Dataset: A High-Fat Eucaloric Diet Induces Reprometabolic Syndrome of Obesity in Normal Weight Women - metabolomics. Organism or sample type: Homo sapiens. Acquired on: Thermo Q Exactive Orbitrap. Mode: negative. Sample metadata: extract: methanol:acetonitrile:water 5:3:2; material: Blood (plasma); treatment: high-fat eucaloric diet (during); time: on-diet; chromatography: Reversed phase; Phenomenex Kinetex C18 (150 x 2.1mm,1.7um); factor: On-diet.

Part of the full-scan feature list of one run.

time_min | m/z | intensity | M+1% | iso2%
2.66 | 267.100 | 1.1e5 | - | -
2.66 | 211.081 | 1.1e5 | - | -
2.66 | 192.088 | 1.1e5 | - | -
2.66 | 319.143 | 1.1e5 | - | -
2.66 | 217.073 | 1.1e5 | - | -
2.66 | 258.100 | 1.0e5 | - | -
2.66 | 135.038 | 1.0e5 | - | -
2.66 | 162.030 | 1.0e5 | - | -
2.66 | 245.116 | 1.0e5 | - | -
2.66 | 154.040 | 9.9e4 | - | -
2.66 | 268.096 | 9.4e4 | - | -
2.66 | 126.030 | 9.1e4 | - | -
2.66 | 139.061 | 8.7e4 | - | -
2.66 | 101.023 | 8.7e4 | - | -
2.66 | 214.085 | 7.9e4 | - | -
2.66 | 273.111 | 7.8e4 | - | -
2.66 | 259.095 | 7.7e4 | - | -
2.66 | 244.120 | 7.5e4 | - | -
2.66 | 285.111 | 7.5e4 | - | -
2.66 | 321.205 | 4.2e5 | 23 | -
2.66 | 661.491 | 4.1e5 | 51 | -
2.66 | 136.890 | 2.4e5 | - | -
2.66 | 335.221 | 1.8e5 | - | -
2.66 | 180.077 | 1.7e5 | - | -
2.66 | 256.095 | 1.0e5 | - | -
2.66 | 110.023 | 1.0e5 | - | -
2.66 | 688.582 | 9.5e4 | - | -
2.66 | 465.359 | 7.7e4 | - | -
2.66 | 657.336 | 7.5e4 | - | -
2.66 | 368.265 | 7.4e4 | - | -
2.66 | 465.308 | 7.1e4 | - | -
2.67 | 349.205 | 3.0e5 | - | -
2.67 | 239.060 | 2.4e5 | - | -
2.67 | 551.363 | 1.3e5 | - | -
2.67 | 387.294 | 1.1e5 | - | -
2.67 | 587.340 | 1.0e5 | - | -
2.68 | 313.079 | 9.8e4 | - | -
2.68 | 143.070 | 7.3e4 | - | -
2.68 | 389.331 | 1.8e5 | - | -
2.68 | 301.217 | 1.1e5 | - | -
2.68 | 521.391 | 9.1e4 | - | -
2.68 | 779.571 | 9.0e4 | - | -
2.68 | 785.671 | 8.0e4 | - | -
2.69 | 375.314 | 6.7e4 | - | -
2.70 | 348.224 | 1.8e5 | - | -
2.70 | 215.093 | 1.2e5 | - | -
2.70 | 67.726 | 1.2e5 | - | -
2.70 | 190.109 | 1.1e5 | - | -
2.70 | 215.010 | 9.1e4 | - | -
2.71 | 581.456 | 4.3e5 | 41 | -
2.71 | 69.808 | 4.2e5 | - | -
2.71 | 329.249 | 3.6e5 | - | -
2.71 | 379.159 | 2.1e5 | - | -
2.71 | 392.283 | 1.9e5 | - | -
2.71 | 337.192 | 1.7e5 | - | -
2.71 | 364.211 | 1.6e5 | - | -
2.71 | 315.210 | 1.3e5 | - | -
2.71 | 190.062 | 1.3e5 | - | -
2.71 | 246.100 | 1.2e5 | - | -
2.71 | 147.075 | 1.2e5 | - | -
2.71 | 339.254 | 1.1e5 | - | -
2.71 | 151.070 | 1.1e5 | - | -
2.71 | 135.894 | 1.1e5 | - | -
2.71 | 213.097 | 8.9e4 | - | -
2.71 | 212.057 | 8.8e4 | - | -
2.71 | 231.088 | 8.7e4 | - | -
2.71 | 139.069 | 7.1e4 | - | -
2.71 | 112.039 | 7.1e4 | - | -
2.72 | 367.262 | 2.7e5 | - | -
2.72 | 419.151 | 2.3e5 | - | -
2.72 | 67.726 | 2.3e5 | - | -
2.72 | 753.626 | 2.1e5 | 58 | -
2.72 | 509.362 | 1.8e5 | - | -
2.72 | 154.061 | 1.5e5 | - | -
2.72 | 207.088 | 1.1e5 | - | -
2.72 | 144.922 | 1.1e5 | - | -
2.72 | 253.084 | 1.0e5 | - | -
2.72 | 118.003 | 8.7e4 | - | -
2.72 | 169.061 | 6.5e4 | - | -
2.72 | 218.068 | 1.1e5 | - | -
2.72 | 171.102 | 1.0e5 | - | -
2.73 | 615.361 | 7.2e4 | - | -
2.75 | 205.966 | 1.1e5 | - | -
2.75 | 319.143 | 8.4e4 | - | -
2.75 | 203.068 | 7.6e4 | - | -
2.75 | 205.109 | 7.5e4 | - | -
2.75 | 144.043 | 7.1e4 | - | -
2.75 | 186.041 | 6.3e4 | - | -
2.75 | 113.071 | 5.7e4 | - | -
2.76 | 103.039 | 1.0e5 | - | -
2.76 | 160.934 | 1.5e5 | - | -
2.76 | 184.915 | 7.6e4 | - | -
2.76 | 451.326 | 7.2e4 | - | -
2.77 | 154.040 | 6.5e4 | - | -
2.78 | 216.853 | 3.3e5 | - | -
2.78 | 536.381 | 1.3e5 | - | -
2.78 | 377.274 | 9.8e4 | - | -
2.78 | 217.854 | 8.8e4 | - | -
2.78 | 256.846 | 8.6e4 | - | -
2.78 | 161.913 | 8.6e4 | - | -
2.78 | 309.205 | 8.1e4 | - | -
2.78 | 323.221 | 7.9e4 | - | -
2.78 | 182.950 | 6.4e4 | - | -
2.78 | 571.513 | 4.2e5 | 40 | -
2.78 | 116.923 | 2.5e5 | - | -
2.78 | 687.579 | 2.3e5 | 50 | -
2.78 | 389.289 | 2.0e5 | - | -
2.78 | 614.359 | 1.9e5 | 59 | -
2.78 | 557.458 | 1.8e5 | - | -
2.78 | 299.259 | 1.5e5 | - | -
2.78 | 851.564 | 1.4e5 | - | -
2.78 | 785.671 | 1.3e5 | - | -
2.78 | 351.203 | 1.2e5 | - | -
2.78 | 853.580 | 1.1e5 | - | -
2.78 | 617.483 | 1.1e5 | - | -
2.78 | 521.389 | 1.1e5 | - | -
2.78 | 672.352 | 8.3e4 | - | -
2.78 | 495.318 | 7.5e4 | - | -
2.78 | 671.298 | 7.4e4 | - | -
2.78 | 206.076 | 6.5e4 | - | -
2.78 | 481.302 | 6.0e4 | - | -
2.79 | 201.906 | 9.8e4 | - | -
2.79 | 141.029 | 6.4e4 | - | -
2.80 | 209.058 | 7.9e4 | - | -
2.80 | 171.138 | 7.3e4 | - | -
2.81 | 235.074 | 1.4e5 | - | -
2.81 | 669.299 | 9.6e4 | - | -
2.81 | 157.086 | 8.2e4 | - | -
2.81 | 465.307 | 7.7e4 | - | -
2.81 | 433.333 | 7.4e4 | - | -
2.81 | 139.061 | 7.3e4 | - | -
2.81 | 795.575 | 7.2e4 | - | -
2.81 | 597.529 | 1.6e5 | - | -
2.81 | 375.319 | 1.4e5 | - | -
2.81 | 313.239 | 1.2e5 | - | -
2.81 | 535.407 | 1.0e5 | - | -
2.81 | 389.343 | 9.3e4 | - | -
2.81 | 724.530 | 8.2e4 | - | -
2.82 | 415.307 | 1.1e5 | - | -
2.82 | 835.533 | 6.3e4 | - | -
2.83 | 375.314 | 9.5e4 | - | -
2.83 | 94.040 | 3.9e5 | - | -
2.83 | 67.029 | 3.5e5 | - | -
2.83 | 116.923 | 2.7e5 | - | -
2.83 | 151.050 | 2.4e5 | - | -
2.83 | 116.924 | 2.1e5 | - | -
2.83 | 131.060 | 1.8e5 | - | -
2.83 | 174.041 | 1.7e5 | - | -
2.83 | 218.068 | 1.3e5 | - | -
2.83 | 213.078 | 1.3e5 | - | -
2.83 | 109.003 | 1.2e5 | - | -
2.83 | 319.143 | 1.2e5 | - | -
2.83 | 102.008 | 1.1e5 | - | -
2.83 | 77.013 | 1.1e5 | - | -
2.83 | 162.086 | 1.1e5 | - | -
2.83 | 108.046 | 9.5e4 | - | -
2.83 | 143.070 | 9.0e4 | - | -
2.83 | 169.061 | 8.7e4 | - | -
2.83 | 273.111 | 8.4e4 | - | -
2.83 | 211.081 | 7.6e4 | - | -
2.83 | 185.070 | 7.2e4 | - | -
2.83 | 201.957 | 7.0e4 | - | -
2.83 | 112.039 | 6.9e4 | - | -
2.83 | 293.180 | 6.2e4 | - | -
2.84 | 241.121 | 2.7e5 | - | -
2.84 | 166.061 | 2.3e5 | - | -
2.84 | 193.072 | 2.3e5 | - | -
2.84 | 265.121 | 1.7e5 | - | -
2.84 | 238.110 | 1.6e5 | - | -
2.84 | 179.093 | 1.5e5 | - | -
2.84 | 375.269 | 1.4e5 | - | -
2.84 | 256.095 | 1.3e5 | - | -
2.84 | 137.082 | 1.2e5 | - | -
2.84 | 137.071 | 1.2e5 | - | -
2.84 | 144.043 | 1.2e5 | - | -
2.84 | 94.028 | 1.2e5 | - | -
2.84 | 101.034 | 1.1e5 | - | -
2.84 | 317.127 | 1.1e5 | - | -
2.84 | 296.127 | 1.0e5 | - | -
2.84 | 154.040 | 1.0e5 | - | -
2.84 | 147.074 | 9.9e4 | - | -
2.84 | 203.068 | 9.0e4 | - | -
2.84 | 231.089 | 9.0e4 | - | -
2.84 | 128.024 | 8.3e4 | - | -
2.84 | 258.100 | 7.8e4 | - | -
2.84 | 366.269 | 2.0e5 | - | -
2.84 | 146.965 | 1.2e5 | - | -
2.84 | 405.304 | 7.0e4 | - | -
2.86 | 537.417 | 3.2e5 | 36 | -
2.86 | 598.371 | 1.5e5 | - | -
2.86 | 778.565 | 1.1e5 | - | -
2.86 | 724.529 | 8.5e4 | - | -
2.86 | 765.556 | 7.3e4 | - | -
2.86 | 403.289 | 5.7e4 | - | -
2.86 | 140.985 | 1.2e5 | - | -
2.86 | 94.979 | 1.0e5 | - | -
2.86 | 205.109 | 8.3e4 | - | -
2.86 | 143.107 | 7.9e4 | - | -
2.87 | 116.923 | 4.2e5 | - | -
2.87 | 134.046 | 1.1e5 | - | -
2.89 | 389.344 | 9.1e4 | - | -
2.89 | 141.019 | 8.6e4 | - | -
2.89 | 209.058 | 8.2e4 | - | -
2.89 | 593.374 | 3.0e5 | 44 | -
2.89 | 473.385 | 2.9e5 | - | -
2.89 | 267.100 | 1.2e5 | - | -
2.89 | 239.069 | 1.1e5 | - | -
2.89 | 133.943 | 1.1e5 | - | -
2.89 | 786.673 | 9.7e4 | - | -
2.89 | 123.038 | 9.6e4 | - | -
2.89 | 117.027 | 8.0e4 | - | -
2.89 | 375.262 | 7.9e4 | - | -
2.89 | 258.111 | 5.9e4 | - | -
2.90 | 539.432 | 3.6e5 | 27 | -
2.90 | 191.093 | 2.9e5 | - | -
2.90 | 392.309 | 2.7e5 | - | -
2.90 | 701.595 | 2.6e5 | - | -
2.90 | 203.068 | 9.8e4 | - | -
2.90 | 207.088 | 9.6e4 | - | -
2.90 | 309.122 | 9.0e4 | - | -
2.90 | 213.097 | 8.3e4 | - | -
2.90 | 262.085 | 7.6e4 | - | -
2.90 | 341.270 | 1.4e5 | - | -
2.90 | 224.069 | 1.0e5 | - | -
2.90 | 141.029 | 9.1e4 | - | -
2.90 | 141.066 | 8.0e4 | - | -
2.91 | 597.369 | 3.9e5 | - | -
2.91 | 155.001 | 4.2e5 | - | -
2.91 | 611.330 | 3.7e5 | 51 | -
2.91 | 403.325 | 2.2e5 | - | -
2.91 | 389.283 | 2.1e5 | - | -
2.91 | 451.326 | 1.6e5 | - | -
2.91 | 535.405 | 1.2e5 | - | -
2.91 | 351.203 | 1.0e5 | - | -
2.91 | 672.353 | 9.8e4 | - | -
2.91 | 108.046 | 9.5e4 | - | -
2.91 | 189.041 | 8.9e4 | - | -
2.91 | 474.389 | 8.0e4 | - | -
2.91 | 162.041 | 7.9e4 | - | -
2.91 | 535.355 | 7.0e4 | - | -
2.92 | 742.540 | 4.0e5 | 43 | -
2.92 | 329.288 | 2.8e5 | - | -
2.92 | 152.045 | 2.4e5 | - | -
2.92 | 612.386 | 2.4e5 | - | -
2.92 | 794.571 | 1.6e5 | - | -
2.92 | 779.572 | 1.5e5 | - | -
2.92 | 657.335 | 1.3e5 | - | -
2.92 | 97.328 | 1.0e5 | - | -
2.92 | 898.491 | 1.0e5 | - | -
2.92 | 259.095 | 8.4e4 | - | -
2.92 | 309.175 | 8.1e4 | - | -
2.92 | 835.533 | 7.6e4 | - | -
2.92 | 153.030 | 7.5e4 | - | -
2.92 | 671.297 | 6.9e4 | - | -
2.92 | 551.363 | 1.2e5 | - | -
2.92 | 717.528 | 9.8e4 | - | -
2.93 | 362.286 | 2.1e5 | - | -
2.93 | 180.033 | 3.1e5 | - | -
2.93 | 534.354 | 2.1e5 | - | -
2.93 | 248.080 | 1.3e5 | - | -
2.93 | 122.032 | 7.1e4 | - | -
2.95 | 323.221 | 3.7e5 | - | -
2.95 | 253.096 | 1.2e5 | - | -
2.95 | 277.096 | 1.1e5 | - | -
2.95 | 213.097 | 1.1e5 | - | -
2.95 | 298.156 | 8.9e4 | - | -
2.96 | 228.089 | 3.4e5 | - | -
2.96 | 320.271 | 2.2e5 | - | -
2.96 | 194.049 | 2.1e5 | - | -
2.96 | 374.282 | 2.1e5 | - | -
2.96 | 128.009 | 1.2e5 | - | -
2.96 | 367.297 | 1.1e5 | - | -
2.96 | 293.180 | 1.0e5 | - | -
2.96 | 102.008 | 8.7e4 | - | -
2.96 | 417.341 | 4.2e5 | - | -
2.96 | 807.604 | 3.1e5 | 78 | -
2.96 | 312.172 | 2.4e5 | - | -
2.96 | 663.506 | 2.1e5 | - | -
2.96 | 65.171 | 2.1e5 | - | -
2.96 | 495.318 | 2.1e5 | - | -
2.96 | 777.564 | 1.9e5 | - | -
2.96 | 65.059 | 1.9e5 | - | -
2.96 | 447.348 | 1.8e5 | - | -
2.96 | 178.073 | 1.6e5 | - | -
2.96 | 339.266 | 1.5e5 | - | -
2.96 | 834.530 | 1.4e5 | - | -
2.96 | 509.362 | 1.2e5 | - | -
2.97 | 559.471 | 4.4e5 | 26 | -
2.97 | 96.008 | 3.6e5 | - | -
2.97 | 84.008 | 3.4e5 | - | -
2.97 | 72.992 | 2.5e5 | - | -
2.97 | 131.009 | 2.5e5 | - | -
2.97 | 84.019 | 2.0e5 | - | -
2.97 | 100.039 | 1.9e5 | - | -
2.97 | 353.281 | 1.9e5 | - | -
2.97 | 861.551 | 1.6e5 | - | -
2.97 | 126.030 | 1.6e5 | - | -
2.97 | 112.998 | 1.3e5 | - | -
2.97 | 141.029 | 1.2e5 | - | -
2.97 | 84.021 | 1.2e5 | - | -
2.97 | 77.013 | 1.1e5 | - | -
2.97 | 116.034 | 1.0e5 | - | -
2.97 | 121.003 | 9.8e4 | - | -
2.97 | 220.084 | 7.9e4 | - | -
2.97 | 135.944 | 2.6e5 | - | -
2.97 | 140.045 | 2.6e5 | - | -
2.97 | 189.089 | 2.1e5 | - | -
2.97 | 752.554 | 1.5e5 | - | -
2.97 | 213.078 | 1.2e5 | - | -
2.97 | 162.041 | 1.1e5 | - | -
2.98 | 133.040 | 3.6e5 | - | -
2.98 | 226.092 | 1.9e5 | - | -
2.98 | 208.062 | 1.4e5 | - | -
2.98 | 230.068 | 1.3e5 | - | -
2.98 | 317.127 | 1.3e5 | - | -
2.98 | 215.093 | 1.3e5 | - | -
2.98 | 66.942 | 1.0e5 | - | -
2.98 | 303.111 | 1.0e5 | - | -
2.98 | 415.308 | 1.8e5 | - | -
2.98 | 768.547 | 1.8e5 | - | -
2.98 | 270.111 | 1.7e5 | - | -
2.98 | 365.281 | 1.4e5 | - | -
2.98 | 263.105 | 1.4e5 | - | -
2.98 | 340.204 | 1.3e5 | - | -
2.98 | 294.111 | 1.1e5 | - | -
2.98 | 778.566 | 1.1e5 | - | -
2.99 | 116.923 | 4.4e5 | - | -
2.99 | 349.236 | 4.4e5 | - | -
2.99 | 363.252 | 3.6e5 | - | -
2.99 | 282.236 | 3.6e5 | - | -
2.99 | 341.270 | 3.5e5 | - | -
2.99 | 521.334 | 2.5e5 | - | -
2.99 | 792.551 | 2.4e5 | - | -
2.99 | 317.226 | 2.4e5 | - | -
2.99 | 67.949 | 2.3e5 | - | -
2.99 | 716.524 | 2.3e5 | - | -
2.99 | 381.174 | 2.2e5 | - | -
2.99 | 689.522 | 2.0e5 | - | -
2.99 | 379.297 | 1.9e5 | - | -
2.99 | 443.357 | 1.9e5 | - | -
2.99 | 393.312 | 1.5e5 | - | -
2.99 | 522.336 | 1.5e5 | - | -
2.99 | 815.609 | 1.4e5 | - | -
2.99 | 70.563 | 1.2e5 | - | -
2.99 | 449.364 | 1.1e5 | - | -
2.99 | 400.297 | 2.7e5 | - | -
2.99 | 244.084 | 1.4e5 | - | -
2.99 | 154.040 | 8.8e4 | - | -
3.00 | 346.286 | 1.9e5 | - | -
3.00 | 418.308 | 1.4e5 | - | -
3.00 | 227.201 | 1.1e5 | - | -
3.00 | 326.188 | 2.6e5 | - | -
3.00 | 242.176 | 1.9e5 | - | -
3.00 | 240.089 | 1.3e5 | - | -
3.00 | 253.104 | 1.3e5 | - | -
3.00 | 147.075 | 1.0e5 | - | -
3.00 | 185.070 | 8.7e4 | - | -
3.00 | 407.266 | 7.8e4 | - | -
3.01 | 207.088 | 1.0e5 | - | -
3.01 | 256.132 | 9.8e4 | - | -
3.01 | 317.127 | 1.0e5 | - | -
3.01 | 152.082 | 8.9e4 | - | -
3.02 | 236.094 | 1.4e5 | - | -
3.02 | 334.154 | 9.4e4 | - | -
3.02 | 295.143 | 8.2e4 | - | -
3.03 | 137.939 | 1.1e5 | - | -
3.03 | 672.353 | 8.4e4 | - | -
3.03 | 474.388 | 6.7e4 | - | -
3.04 | 119.035 | 4.2e5 | - | -
3.04 | 866.592 | 1.9e5 | 55 | -
3.04 | 389.283 | 1.4e5 | - | -
3.04 | 306.122 | 1.1e5 | - | -
3.04 | 137.071 | 9.0e4 | - | -
3.04 | 389.275 | 8.3e4 | - | -
3.04 | 468.289 | 7.8e4 | - | -
3.04 | 389.336 | 1.8e5 | - | -
3.04 | 702.597 | 1.6e5 | - | -
3.04 | 451.325 | 1.3e5 | - | -
3.04 | 535.407 | 1.2e5 | - | -
3.04 | 637.560 | 1.2e5 | - | -
3.04 | 375.319 | 1.1e5 | - | -
3.04 | 850.561 | 1.0e5 | - | -
3.04 | 375.269 | 1.0e5 | - | -
3.04 | 160.087 | 9.5e4 | - | -
3.04 | 351.203 | 8.5e4 | - | -
3.05 | 267.233 | 1.4e5 | - | -
3.05 | 365.219 | 1.1e5 | - | -
3.05 | 106.045 | 8.4e4 | - | -
3.05 | 83.026 | 7.6e4 | - | -
3.05 | 97.328 | 7.3e4 | - | -
3.05 | 447.348 | 7.3e4 | - | -
3.06 | 106.051 | 7.5e4 | - | -
3.06 | 163.098 | 6.5e4 | - | -
3.06 | 112.014 | 6.4e4 | - | -
3.06 | 389.331 | 1.4e5 | - | -
3.06 | 765.556 | 8.1e4 | - | -
3.07 | 671.351 | 2.1e5 | - | -
3.07 | 785.671 | 1.2e5 | - | -
3.07 | 329.270 | 7.0e4 | - | -
3.08 | 127.014 | 8.3e4 | - | -
